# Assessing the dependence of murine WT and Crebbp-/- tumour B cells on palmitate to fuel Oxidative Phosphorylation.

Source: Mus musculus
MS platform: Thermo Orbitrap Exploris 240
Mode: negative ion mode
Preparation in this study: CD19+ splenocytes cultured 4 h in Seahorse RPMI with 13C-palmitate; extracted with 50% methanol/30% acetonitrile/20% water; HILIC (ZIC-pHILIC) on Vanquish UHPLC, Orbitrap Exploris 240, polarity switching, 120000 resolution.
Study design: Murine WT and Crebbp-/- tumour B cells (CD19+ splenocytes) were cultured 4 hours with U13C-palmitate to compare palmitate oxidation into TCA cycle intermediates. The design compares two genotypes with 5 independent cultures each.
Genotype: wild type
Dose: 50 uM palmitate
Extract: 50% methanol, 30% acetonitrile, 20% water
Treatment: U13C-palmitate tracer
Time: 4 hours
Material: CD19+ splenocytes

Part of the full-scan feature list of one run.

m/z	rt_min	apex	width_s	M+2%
163.062	0.17	1.3e6	7	-
94.981	0.19	1.0e6	4	-
81.046	0.25	2.0e6	6	-
163.062	0.25	1.3e6	4	-
81.046	0.30	2.1e6	7	-
94.981	0.30	1.0e6	24	-
186.104	0.33	8.3e5	7	-
157.123	0.33	8.1e5	8	-
80.965	0.33	7.9e5	9	-
166.054	0.35	6.1e6	7	-
163.062	0.37	1.3e6	8	-
135.093	0.40	1.6e6	10	-
157.123	0.45	7.9e5	10	-
163.062	0.53	1.3e6	18	-
157.123	0.57	7.7e5	4	-
81.046	0.59	2.0e6	19	-
135.093	0.62	1.6e6	10	-
166.054	0.64	6.5e6	23	-
186.104	0.64	8.3e5	9	-
135.093	0.73	1.6e6	6	-
169.098	0.75	8.8e5	53	-
157.123	0.75	7.9e5	5	-
94.981	0.76	1.0e6	10	-
81.046	0.78	2.0e6	10	-
186.104	0.78	8.5e5	10	-
157.123	0.80	7.9e5	4	-
166.054	0.81	6.4e6	5	-
135.093	0.81	1.5e6	4	-
163.062	0.83	1.3e6	10	-
135.093	0.88	1.6e6	6	-
166.054	0.92	7.4e6	11	-
186.104	0.92	8.2e5	10	-
135.093	0.97	1.6e6	6	-
163.062	0.97	1.3e6	5	-
94.981	0.97	9.8e5	5	-
166.054	1.07	6.6e6	7	-
163.062	1.07	1.3e6	5	-
94.981	1.07	1.0e6	5	-
186.104	1.07	8.5e5	8	-
157.123	1.09	7.9e5	11	-
186.104	1.18	8.5e5	6	-
810.529	1.20	2.2e6	9	-
885.550	1.21	5.6e6	10	17
834.529	1.21	3.5e6	9	26
786.529	1.21	2.0e6	10	11
883.534	1.21	1.2e6	10	-
857.519	1.21	9.7e5	11	-
157.123	1.21	9.4e5	15	-
81.046	1.26	2.3e6	14	-
80.965	1.26	9.4e5	65	-
790.540	1.26	8.7e5	21	16
697.291	1.27	4.4e6	11	11
766.540	1.27	3.0e6	20	-
746.513	1.27	2.7e6	19	-
298.943	1.27	1.9e6	8	4
764.525	1.27	8.6e5	17	-
655.422	1.27	8.1e5	12	-
271.287	1.29	1.0e7	10	-
265.148	1.29	3.1e6	9	4
311.169	1.29	2.4e6	12	-
325.184	1.29	2.0e6	13	-
722.513	1.29	1.9e6	19	13
738.508	1.29	1.3e6	18	-
209.085	1.30	1.6e6	8	-
270.283	1.30	1.3e6	9	-
251.096	1.30	1.1e6	9	-
762.508	1.30	1.1e6	15	-
281.249	1.30	1.0e6	16	19
297.153	1.30	9.3e5	10	-
818.556	1.32	2.4e6	19	-
135.093	1.32	1.9e6	5	-
842.555	1.33	2.3e6	18	-
820.572	1.33	1.3e6	19	-
311.296	1.35	2.0e6	17	-
241.217	1.35	7.8e5	16	-
202.079	1.36	4.6e6	18	-
357.301	1.38	1.8e6	14	-
135.093	1.38	1.7e6	5	-
269.249	1.38	1.5e6	17	-
329.270	1.38	1.3e6	16	-
870.587	1.38	1.1e6	19	-
255.233	1.39	2.7e8	15	1
283.264	1.39	1.9e8	16	2
393.278	1.39	4.8e6	12	29
413.197	1.39	4.2e6	14	-
227.202	1.39	2.9e6	16	-
279.124	1.39	1.7e6	12	-
365.246	1.39	1.4e6	11	33
694.568	1.39	9.7e5	14	-
792.538	1.39	9.5e5	18	-
205.160	1.39	8.1e5	19	-
695.564	1.41	3.9e6	12	12
723.595	1.41	3.2e6	12	12
347.280	1.41	1.5e6	14	-
157.123	1.41	1.5e6	12	-
687.578	1.41	1.1e6	12	18
375.311	1.41	1.1e6	16	9
750.545	1.41	8.6e5	21	-
70.816	1.41	8.4e5	16	-
73.030	1.41	7.5e5	51	-
255.224	1.42	1.9e6	12	-
163.062	1.42	1.8e6	37	-
667.532	1.42	1.6e6	14	12
255.240	1.42	1.2e6	10	-
713.574	1.42	9.0e5	13	-
846.587	1.42	8.8e5	18	-
239.060	1.42	8.2e5	15	-
165.041	1.44	1.1e6	10	-
255.226	1.47	1.7e6	6	-
283.277	1.47	9.2e5	13	-
584.357	1.48	9.4e6	11	-
81.046	1.48	2.3e6	22	-
409.236	1.50	9.8e5	8	-
556.326	1.52	1.3e7	8	5
237.124	1.53	2.0e6	18	-
171.103	1.53	1.1e6	4	-
183.082	1.59	1.1e8	5	1
139.093	1.59	1.8e6	5	-
367.172	1.59	1.6e6	3	-
310.130	1.59	1.0e6	5	-
541.391	1.59	8.1e5	5	-
394.170	1.61	7.9e5	9	8
169.098	1.64	2.7e6	14	-
80.965	1.64	1.3e6	15	-
218.103	1.64	1.2e6	6	-
94.981	1.67	1.2e6	18	-
166.054	1.68	8.6e6	35	-
184.086	1.68	3.7e6	10	-
170.997	1.68	8.2e5	17	-
163.062	1.76	1.3e6	4	-
94.981	1.76	1.2e6	4	-
75.009	1.82	1.5e7	3	-
163.062	1.84	1.3e6	5	-
75.009	1.85	2.6e7	3	-
75.009	1.90	3.6e7	4	-
255.233	1.91	8.0e6	14	-
91.022	1.95	1.3e6	31	4
75.009	1.99	5.4e7	10	-
163.062	1.99	1.5e6	11	-
75.009	2.01	5.6e7	6	-
81.046	2.02	1.7e6	13	-
135.093	2.02	1.6e6	8	-
75.009	2.05	5.7e7	4	-
81.046	2.07	2.2e6	5	-
75.009	2.08	5.8e7	4	-
163.062	2.08	1.5e6	5	-
186.104	2.08	8.4e5	7	-
135.093	2.10	2.0e6	5	-
76.012	2.10	1.6e6	8	-
75.009	2.13	5.6e7	4	1
75.009	2.16	5.9e7	6	1
75.009	2.19	5.6e7	4	1
157.123	2.19	9.2e5	18	-
81.046	2.25	3.4e6	11	-
75.009	2.27	5.4e7	7	-
163.062	2.29	1.6e6	14	-
157.123	2.33	1.9e6	8	-
75.009	2.36	3.4e7	7	-
81.046	2.39	6.3e6	6	-
94.981	2.41	1.5e6	24	-
75.009	2.42	2.6e7	5	-
135.093	2.42	4.9e6	17	-
157.123	2.42	2.5e6	6	-
149.108	2.42	1.7e6	24	-
176.010	2.42	1.5e6	10	-
81.046	2.46	6.4e6	5	-
81.046	2.50	6.1e6	11	-
166.054	2.55	9.7e6	30	5
186.104	2.58	2.6e6	21	-
238.108	2.58	8.6e5	19	-
584.357	2.60	1.2e7	4	5
237.124	2.60	6.5e6	6	1
135.093	2.60	3.5e6	4	-
200.119	2.60	1.7e6	23	-
163.062	2.60	1.6e6	11	-
129.019	2.60	9.5e5	19	-
110.025	2.60	9.1e5	4	-
480.310	2.60	9.0e5	5	-
556.326	2.61	1.4e7	4	5
171.066	2.61	1.8e6	4	-
115.076	2.61	1.8e6	4	-
409.236	2.61	9.5e5	4	-
157.051	2.61	9.3e5	3	-
157.087	2.61	9.1e5	4	-
182.076	2.63	1.6e7	4	-
202.079	2.63	4.2e6	4	-
87.045	2.63	1.7e6	4	-
101.061	2.63	1.6e6	3	-
482.254	2.63	1.1e6	5	-
389.154	2.63	1.1e6	3	-
75.009	2.66	7.7e6	4	-
94.981	2.73	1.4e6	7	-
163.062	2.76	1.3e6	6	-
135.093	2.78	1.8e6	4	-
94.981	2.78	1.5e6	6	-
81.046	2.84	2.1e6	7	-
157.123	2.87	8.7e5	4	-
135.093	2.91	1.7e6	9	-
180.058	2.92	1.0e6	9	-
178.051	2.94	1.3e6	11	-
